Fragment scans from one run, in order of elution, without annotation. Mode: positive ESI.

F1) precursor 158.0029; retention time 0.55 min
78.9977 : 217 | 84.0814 : 39 | 97.0080 : 545 | 100.0247 : 21 | 102.0223 : 39 |
106.9923 : 951 | 125.0027 : 999 | 130.0166 : 65 | 158.0028 : 34

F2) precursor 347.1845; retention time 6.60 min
93.0704 : 113 | 105.0703 : 98 | 107.0859 : 103 | 119.0858 : 124 | 121.0651 : 95 |
133.1013 : 105 | 135.0805 : 88 | 145.1013 : 106 | 157.1013 : 171 | 203.1065 : 134 |
269.1540 : 110 | 283.1697 : 137 | 301.1799 : 98 | 311.1651 : 181 | 329.1740 : 209 |
329.2066 : 182 | 332.1443 : 134 | 347.1830 : 999

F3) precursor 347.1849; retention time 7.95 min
81.0705 : 161 | 93.0704 : 176 | 105.0703 : 194 | 119.0858 : 179 | 121.0651 : 151 |
121.1014 : 196 | 133.1014 : 153 | 145.1013 : 163 | 147.0570 : 278 | 157.1012 : 251 |
203.1066 : 193 | 229.1223 : 225 | 273.1123 : 160 | 283.1693 : 198 | 285.1848 : 167 |
311.1638 : 241 | 329.1729 : 357 | 347.1824 : 999

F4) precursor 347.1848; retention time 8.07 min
81.0705 : 208 | 93.0704 : 205 | 105.0703 : 238 | 107.0860 : 204 | 119.0858 : 220 |
121.1014 : 277 | 133.1013 : 183 | 135.0806 : 263 | 145.1013 : 223 | 147.0570 : 277 |
157.1013 : 271 | 176.0741 : 187 | 203.1066 : 194 | 245.0810 : 230 | 283.1691 : 235 |
311.1640 : 278 | 329.1721 : 357 | 347.1813 : 999

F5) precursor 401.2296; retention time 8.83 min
79.0549 : 31 | 81.0705 : 38 | 91.0548 : 35 | 93.0705 : 40 | 95.0498 : 27 |
95.0860 : 27 | 105.0703 : 35 | 107.0860 : 32 | 109.0652 : 33 | 109.1016 : 27 |
117.0702 : 27 | 119.0858 : 32 | 131.0857 : 32 | 133.1013 : 33 | 135.0805 : 30 |
137.0600 : 33 | 383.2230 : 51 | 401.2340 : 999

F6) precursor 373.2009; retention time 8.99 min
79.0549 : 283 | 81.0705 : 350 | 91.0548 : 280 | 93.0704 : 321 | 95.0860 : 291 |
105.0703 : 329 | 107.0496 : 268 | 107.0859 : 267 | 109.0651 : 278 | 117.0702 : 230 |
119.0858 : 270 | 129.0701 : 208 | 131.0857 : 295 | 133.1014 : 222 | 135.0806 : 275 |
145.1013 : 265 | 226.2166 : 382 | 373.1988 : 999

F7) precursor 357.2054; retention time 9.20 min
79.0549 : 198 | 81.0705 : 177 | 91.0548 : 199 | 93.0704 : 210 | 95.0496 : 147 |
95.0860 : 155 | 105.0703 : 223 | 107.0859 : 155 | 109.0652 : 175 | 117.0702 : 160 |
119.0858 : 181 | 129.0700 : 160 | 131.0857 : 195 | 143.0857 : 156 | 145.1013 : 146 |
254.2478 : 148 | 339.1949 : 197 | 357.2035 : 999

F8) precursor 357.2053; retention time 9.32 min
79.0549 : 240 | 81.0705 : 186 | 91.0547 : 276 | 93.0704 : 269 | 95.0860 : 186 |
105.0703 : 298 | 117.0702 : 229 | 119.0858 : 236 | 129.0700 : 222 | 131.0856 : 284 |
133.1013 : 246 | 143.0856 : 185 | 145.1013 : 204 | 147.0805 : 172 | 157.1013 : 214 |
175.1119 : 185 | 339.1946 : 224 | 357.2047 : 999

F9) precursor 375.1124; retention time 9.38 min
79.0549 : 689 | 81.0705 : 780 | 91.0547 : 752 | 93.0704 : 821 | 95.0860 : 577 |
105.0703 : 767 | 107.0858 : 676 | 117.0701 : 622 | 119.0857 : 682 | 129.0700 : 511 |
131.0856 : 741 | 143.0855 : 500 | 145.1012 : 595 | 151.0754 : 722 | 219.1010 : 673 |
243.1378 : 999 | 303.1584 : 975 | 339.1362 : 892

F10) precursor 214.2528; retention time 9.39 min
102.0012 : 999 | 214.2527 : 313

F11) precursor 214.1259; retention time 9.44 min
102.0012 : 999 | 214.1259 : 487

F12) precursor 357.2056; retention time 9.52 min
79.0549 : 234 | 81.0705 : 225 | 91.0547 : 263 | 93.0704 : 256 | 95.0860 : 175 |
105.0703 : 274 | 107.0495 : 172 | 117.0702 : 243 | 119.0858 : 194 | 129.0700 : 204 |
131.0857 : 308 | 143.0856 : 216 | 145.1013 : 198 | 147.0805 : 176 | 157.1013 : 179 |
169.1012 : 173 | 339.1953 : 181 | 357.2043 : 999

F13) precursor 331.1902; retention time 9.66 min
79.0548 : 439 | 81.0705 : 713 | 91.0547 : 524 | 93.0704 : 559 | 95.0860 : 538 |
101.0601 : 701 | 105.0703 : 555 | 107.0859 : 446 | 117.0702 : 562 | 119.0858 : 513 |
121.1014 : 446 | 129.0546 : 499 | 129.0699 : 452 | 131.0856 : 712 | 145.1013 : 518 |
187.1482 : 642 | 313.1790 : 651 | 331.1888 : 999

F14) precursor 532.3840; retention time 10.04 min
86.0969 : 38 | 104.1073 : 999 | 132.1019 : 199 | 532.3844 : 776

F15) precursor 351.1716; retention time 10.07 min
79.0548 : 743 | 81.0705 : 999 | 91.0547 : 776 | 93.0704 : 929 | 95.0860 : 701 |
105.0703 : 832 | 107.0859 : 741 | 109.0652 : 595 | 109.1015 : 812 | 119.0858 : 876 |
131.0856 : 831 | 133.1013 : 665 | 143.0856 : 712 | 145.1011 : 655 | 149.0961 : 961 |
171.1169 : 639 | 213.1272 : 759 | 297.1847 : 895

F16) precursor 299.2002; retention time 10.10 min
81.0705 : 786 | 91.0547 : 719 | 93.0704 : 706 | 95.0860 : 862 | 105.0702 : 654 |
107.0859 : 673 | 119.0858 : 769 | 129.0701 : 778 | 131.0856 : 771 | 133.1013 : 825 |
143.0856 : 956 | 145.1012 : 694 | 157.1013 : 829 | 171.1169 : 714 | 197.1326 : 675 |
249.1850 : 932 | 267.1957 : 999 | 281.1882 : 725

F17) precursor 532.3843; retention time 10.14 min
86.0970 : 44 | 104.1074 : 999 | 132.1020 : 204 | 532.3846 : 796

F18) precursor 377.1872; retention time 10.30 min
79.0549 : 809 | 81.0705 : 720 | 91.0548 : 977 | 93.0704 : 999 | 95.0861 : 530 |
105.0703 : 927 | 107.0859 : 607 | 109.0652 : 491 | 117.0702 : 674 | 119.0858 : 896 |
129.0701 : 721 | 131.0857 : 896 | 133.1013 : 805 | 143.0856 : 681 | 145.1013 : 572 |
157.1013 : 673 | 323.2007 : 569 | 359.1785 : 558

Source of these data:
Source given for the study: Lingulodinium
Instrument: Q Exactive
Setting: coastal pier, red tide bloom
Material: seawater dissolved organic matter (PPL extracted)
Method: positive mode
Dataset: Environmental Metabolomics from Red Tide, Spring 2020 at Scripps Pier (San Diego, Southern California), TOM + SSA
